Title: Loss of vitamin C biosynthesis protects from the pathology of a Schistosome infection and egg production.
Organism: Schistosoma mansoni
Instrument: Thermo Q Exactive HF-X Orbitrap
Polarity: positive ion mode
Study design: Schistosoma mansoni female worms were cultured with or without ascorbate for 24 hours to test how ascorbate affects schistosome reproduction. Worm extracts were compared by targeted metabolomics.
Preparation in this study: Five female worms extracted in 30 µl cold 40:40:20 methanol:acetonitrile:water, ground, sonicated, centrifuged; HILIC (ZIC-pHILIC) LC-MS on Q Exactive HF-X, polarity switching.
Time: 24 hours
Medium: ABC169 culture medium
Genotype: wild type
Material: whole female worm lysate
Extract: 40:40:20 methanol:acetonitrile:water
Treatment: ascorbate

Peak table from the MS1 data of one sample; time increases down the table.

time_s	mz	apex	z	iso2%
599	279.092	1.3e5	-	-
599	82.052	1.2e5	-	-
599	257.149	1.1e5	-	-
599	568.929	1.1e5	-	-
599	150.058	1.1e5	-	-
599	118.064	1.0e5	-	-
599	193.002	8.5e4	-	-
599	530.199	7.6e4	-	-
599	548.000	7.4e4	-	-
599	344.227	6.9e4	-	-
599	200.128	6.7e4	-	-
599	811.603	4.5e4	-	-
600	90.055	2.6e6	-	-
600	340.080	3.0e5	-	-
600	183.061	2.9e5	-	-
600	313.142	2.0e5	-	-
600	295.102	1.9e5	-	-
600	178.950	9.4e4	-	-
600	129.102	7.5e4	-	-
600	97.991	7.4e4	-	-
600	77.880	5.8e4	-	-
600	94.929	5.7e4	-	-
600	111.044	5.3e4	-	-
601	212.151	2.1e5	-	-
601	669.077	1.7e5	-	-
601	74.097	1.6e5	-	-
601	195.087	1.6e5	-	-
601	306.092	1.4e5	-	-
601	950.825	1.3e5	-	-
601	745.084	1.1e5	-	-
601	202.180	8.9e4	-	-
601	671.073	7.6e4	-	-
601	160.060	6.6e4	-	-
601	87.044	6.2e4	-	-
601	606.367	4.8e4	-	-
602	249.071	1.1e6	1	-
602	195.977	1.7e5	-	-
602	372.100	1.3e5	-	-
602	271.053	1.2e5	-	-
602	546.961	7.1e4	-	-
604	573.934	1.6e5	-	-
604	172.152	1.2e5	-	-
604	692.219	1.1e5	-	-
604	140.003	1.1e5	-	-
604	448.972	8.2e4	-	-
604	118.089	6.2e4	-	-
604	448.116	5.5e4	-	-
605	76.076	1.9e6	1	-
605	422.035	4.6e5	-	-
605	744.080	3.9e5	-	-
605	635.139	1.3e5	-	-
606	613.157	1.2e6	1	9
606	405.008	9.4e5	1	-
606	309.165	3.5e5	-	-
606	81.070	7.7e4	-	-
606	148.096	6.1e4	-	-
606	134.044	4.5e4	-	-
607	426.990	2.4e5	-	-
607	819.242	1.2e5	-	-
607	363.113	1.2e5	-	-
607	127.050	8.2e4	-	-
607	331.044	7.6e4	-	-
608	156.113	1.2e5	-	-
608	189.073	8.6e4	-	-
608	442.964	7.1e4	-	-
608	421.172	6.8e4	-	-
608	404.176	5.5e4	-	-
608	156.065	4.8e4	-	-
609	234.076	8.5e5	-	-
609	128.953	1.7e5	-	-
609	156.080	1.4e5	-	-
609	127.123	8.7e4	-	-
609	354.284	5.9e4	-	-
609	190.049	5.8e4	-	-
609	165.113	4.1e4	-	-
610	76.076	2.4e6	-	-
610	88.076	2.0e6	-	-
610	556.136	1.5e5	-	-
610	471.217	1.2e5	-	-
610	105.074	7.3e4	-	-
612	444.030	9.7e5	-	-
612	590.087	3.1e5	-	-
612	910.167	9.4e4	-	-
612	405.198	7.8e4	-	-
612	206.653	7.0e4	-	-
612	198.123	3.5e4	-	-
613	466.012	1.6e5	-	-
613	144.927	1.3e5	-	-
613	333.168	8.9e4	-	-
613	113.090	6.3e4	-	-
613	206.066	5.5e4	-	-
614	404.024	6.6e5	1	-
614	126.102	9.3e4	-	-
614	909.935	8.1e4	-	-
614	142.948	6.0e4	-	-
614	175.118	5.8e4	-	-
615	819.144	2.0e5	-	-
615	164.128	1.8e5	-	-
615	112.050	1.6e5	-	-
615	93.045	1.2e5	-	-
616	156.081	1.3e5	-	-
616	118.110	1.2e5	-	-
616	160.901	9.5e4	-	-
616	117.102	7.5e4	-	-
616	157.097	7.1e4	-	-
617	206.152	4.1e5	-	-
617	180.894	1.4e5	-	-
617	92.070	1.2e5	-	-
617	426.006	1.1e5	-	-
617	156.041	6.6e4	-	-
617	431.084	6.4e4	-	-
617	448.117	6.2e4	-	-
617	178.058	5.0e4	-	-
619	164.920	1.7e5	-	-
619	230.963	1.2e5	-	-
619	910.053	9.1e4	-	-
619	212.039	8.8e4	-	-
619	137.065	8.3e4	-	-
619	272.017	7.0e4	-	-
619	499.115	7.0e4	-	-
619	155.154	6.4e4	-	-
619	403.179	5.9e4	-	-
619	160.096	3.7e4	-	-
620	819.348	1.3e5	-	-
620	745.041	1.2e5	-	-
620	746.862	8.1e4	-	-
620	350.912	7.0e4	-	-
620	185.092	4.9e4	-	-
621	819.047	1.8e5	-	-
621	744.497	1.7e5	-	-
621	152.070	1.3e5	-	-
621	328.930	7.6e4	-	-
621	70.066	7.5e4	-	-
621	239.149	7.1e4	-	-
621	162.034	6.5e4	-	-
621	819.545	5.2e4	-	-
622	819.447	1.5e5	-	-
622	140.994	1.3e5	-	-
622	330.072	9.6e4	-	-
622	111.091	8.7e4	-	-
622	313.175	7.8e4	-	-
622	236.148	6.2e4	-	-
622	141.065	5.9e4	-	-
622	127.050	4.3e4	-	-
622	188.092	4.1e4	-	-
623	259.092	2.3e5	-	-
623	818.843	1.2e5	-	-
623	114.073	9.8e4	-	-
623	246.938	6.6e4	-	-
624	187.000	6.9e5	-	-
624	277.102	6.3e5	-	-
624	208.982	3.6e5	-	-
624	270.147	1.5e5	-	-
624	224.128	1.2e5	-	-
624	749.741	1.1e5	-	-
624	204.026	1.1e5	-	-
624	744.406	1.0e5	-	-
624	247.093	6.5e4	-	-
625	136.061	2.3e6	-	-
625	212.101	3.4e5	-	-
625	262.201	2.2e5	-	-
625	97.039	1.8e5	-	-
625	265.131	1.7e5	-	-
625	744.585	1.5e5	-	-
625	744.951	1.5e5	-	-
625	818.944	1.4e5	-	-
625	819.245	1.3e5	-	-
625	195.122	1.2e5	-	-
625	370.294	1.2e5	-	-
625	910.162	1.0e5	-	-
625	167.081	9.3e4	-	-
625	207.017	9.3e4	-	-
625	202.107	8.5e4	-	-
625	267.127	8.3e4	-	-
625	211.108	7.7e4	-	-
625	818.078	7.2e4	-	-
625	168.068	7.0e4	-	-
625	158.154	6.5e4	-	-
625	194.081	6.4e4	-	-
625	299.084	5.9e4	-	-
627	212.089	2.5e5	1	-
627	160.060	2.3e5	-	-
627	194.084	1.7e5	-	-
627	214.098	1.7e5	-	-
627	212.152	1.6e5	-	-
627	193.133	1.2e5	-	-
627	155.081	8.1e4	-	-
627	284.221	7.5e4	-	-
627	212.085	7.3e4	-	-
627	212.164	7.0e4	-	-
628	744.677	2.6e5	-	-
628	174.886	1.4e5	-	-
628	183.965	1.3e5	-	-
628	200.128	6.8e4	-	-
628	94.065	6.0e4	-	-
628	698.252	5.8e4	-	-
629	142.938	6.5e5	-	-
629	262.887	4.0e5	-	-
629	278.861	3.9e5	-	-
629	158.912	3.8e5	-	-
629	398.810	2.0e5	-	-
629	294.835	1.5e5	-	-
629	414.783	1.2e5	-	-
629	382.836	9.5e4	-	-
629	257.932	8.7e4	-	-
629	285.068	7.3e4	-	-
629	818.741	7.1e4	-	-
629	134.044	6.7e4	-	-
629	139.050	6.7e4	-	-
629	72.044	6.0e4	-	-
629	159.076	5.0e4	-	-
629	300.843	4.3e4	-	-
630	263.087	3.8e5	-	-
630	212.038	1.1e5	-	-
630	869.022	1.1e5	-	-
631	212.099	2.9e5	-	-
631	212.101	2.5e5	-	-
631	124.039	9.7e4	-	-
631	313.175	8.1e4	-	-
631	744.858	6.4e4	-	-
632	606.082	3.9e5	1	-
632	628.064	1.1e5	-	-
634	315.078	4.8e5	-	-
634	819.146	2.3e5	-	-
634	89.079	8.6e4	-	-
634	91.058	6.2e4	-	-
634	240.011	5.8e4	-	-
634	148.096	5.8e4	-	-
634	120.080	5.5e4	-	-
635	249.071	3.9e5	-	-
635	124.087	3.2e5	-	-
635	118.089	2.1e5	-	-
635	156.079	2.1e5	-	-
635	118.110	1.4e5	-	-
635	818.843	1.1e5	2	-
635	909.937	9.2e4	-	-
635	190.107	8.0e4	-	-
635	271.053	7.9e4	-	-
635	820.861	7.8e4	-	-
635	196.868	7.5e4	-	-
635	136.075	7.4e4	-	-
635	984.828	7.3e4	-	-
635	118.095	4.8e4	-	-
636	297.081	4.8e4	-	-
637	156.082	9.3e4	-	-
637	909.827	9.2e4	-	-
637	145.133	7.0e4	-	-
637	403.180	6.2e4	-	-
638	93.045	1.1e5	-	-
638	104.992	8.2e4	-	-
639	129.102	7.6e4	-	-
639	744.950	7.2e4	-	-
639	272.017	6.9e4	-	-
639	87.092	5.9e4	-	-
639	260.024	5.7e4	-	-
639	382.043	5.7e4	-	-
639	322.077	5.5e4	-	-
640	125.107	1.2e5	-	-
640	923.409	9.4e4	-	-
640	228.232	6.1e4	-	-
640	175.119	5.7e4	-	-
642	212.088	9.2e4	-	-
643	299.013	3.0e5	-	-
643	320.995	1.0e5	-	-
643	157.073	9.6e4	-	-
643	193.001	7.3e4	-	-
643	121.065	6.2e4	-	-
644	466.012	5.2e5	1	-
644	195.112	1.1e5	-	-
644	336.969	9.8e4	-	-
644	199.107	7.8e4	-	-
644	372.103	7.1e4	-	-
644	923.469	6.6e4	-	-
644	145.097	6.1e4	-	-
645	259.021	1.1e6	-	-
645	152.056	3.7e5	-	-
645	98.984	3.0e5	-	-
645	277.031	2.6e5	-	-
645	487.994	2.0e5	-	-
645	294.057	1.4e5	-	-
645	503.967	1.2e5	-	-
645	507.026	1.1e5	-	-
645	314.987	9.8e4	-	-
645	160.901	9.1e4	-	-
645	868.911	7.7e4	-	-
645	136.087	7.3e4	-	-
645	239.148	7.0e4	-	-
645	183.061	5.7e4	-	-
646	654.059	1.2e5	-	-
646	820.807	1.2e5	-	-
646	293.097	7.5e4	-	-
646	111.044	6.0e4	-	-
646	85.028	5.5e4	-	-
647	211.107	6.9e4	-	-
647	255.158	5.2e4	-	-
649	481.986	1.6e5	-	-
649	821.079	8.8e4	-	-
650	506.944	3.0e5	-	-
650	819.349	9.2e4	-	-
650	431.084	8.6e4	-	-
650	87.055	7.2e4	-	-
651	212.089	1.5e5	-	-
651	194.084	1.1e5	-	-
651	528.938	9.6e4	-	-
651	590.423	8.9e4	-	-
652	484.974	2.0e6	1	-
652	502.000	4.7e5	1	-
652	84.081	3.4e5	-	-
652	130.086	2.0e5	-	-
652	923.217	9.7e4	-	-
652	125.107	8.9e4	-	-
652	154.044	6.5e4	-	-
653	547.970	4.5e5	1	14
653	506.956	2.7e5	-	-
653	522.930	1.3e5	-	-
653	528.926	1.0e5	-	-
653	507.945	8.3e4	-	-
653	182.081	8.0e4	-	-
653	225.042	7.2e4	-	-
653	375.936	6.1e4	-	-
654	118.089	1.5e5	-	-
654	140.002	1.3e5	-	-
654	714.472	1.0e5	-	-
654	821.020	9.0e4	-	-
654	563.948	6.5e4	-	-
654	213.094	5.7e4	-	-
655	212.100	1.9e5	-	-
655	869.142	1.9e5	-	-
655	225.406	1.2e5	-	-
655	118.110	1.1e5	-	-
655	97.028	1.1e5	-	-
655	82.052	9.1e4	-	-
655	405.198	7.5e4	-	-
657	166.051	7.9e4	-	-
658	869.261	1.4e5	-	-
658	275.024	1.4e5	-	-
658	505.972	1.0e5	-	-
658	297.005	7.9e4	-	-
659	236.997	3.9e5	-	-
659	252.971	2.9e5	-	-
659	505.959	2.5e5	-	-
659	215.015	2.3e5	-	-
659	297.055	1.5e5	-	-
659	118.064	9.0e4	-	-
660	483.990	1.1e6	1	-
660	316.050	1.9e5	-	-
660	118.084	1.7e5	-	-
660	70.066	1.5e5	-	-
660	779.333	1.2e5	-	-
660	156.073	8.9e4	-	-
661	70.065	6.3e5	-	-
661	869.089	1.9e5	-	-
661	779.424	1.9e5	-	-
661	779.791	1.7e5	-	-
661	109.028	1.4e5	-	-
661	869.197	1.0e5	-	-
661	777.705	1.0e5	-	-
661	167.048	9.6e4	-	-
661	116.047	8.3e4	-	-
661	546.985	7.4e4	-	-
661	81.070	7.1e4	-	-
661	133.068	5.6e4	-	-
662	115.086	9.5e5	-	-
662	243.026	3.0e5	-	-
662	212.101	1.6e5	-	-
662	310.008	9.9e4	-	-
662	222.054	9.0e4	-	-
662	193.001	6.1e4	-	-
664	225.015	1.2e5	-	-
664	952.519	9.6e4	-	-
664	133.125	5.4e4	-	-
665	134.100	3.0e5	-	-
665	298.186	1.8e5	-	-
665	820.856	1.6e5	-	-
665	118.089	1.4e5	-	-
665	333.168	7.8e4	-	-
665	157.097	6.3e4	-	-
665	354.284	4.6e4	-	-
666	984.893	1.1e5	-	-
666	133.100	8.3e4	-	-
666	214.098	5.1e4	-	-
667	746.095	2.5e5	1	-
667	820.803	1.8e5	-	-
667	97.076	1.4e5	-	-
667	118.083	1.2e5	-	-
667	269.107	7.8e4	-	-
668	820.913	1.7e5	-	-
668	857.367	1.1e5	-	-
668	114.073	9.7e4	-	-
668	868.972	9.2e4	-	-
668	156.040	8.0e4	-	-
669	129.102	7.4e4	-	-
670	127.039	1.7e5	-	-
672	362.984	2.0e5	-	-
672	714.723	1.4e5	-	-
672	406.948	1.2e5	-	-
672	923.152	1.2e5	-	-
672	482.930	8.5e4	-	-
672	138.055	7.0e4	-	-
673	384.966	2.8e5	-	-
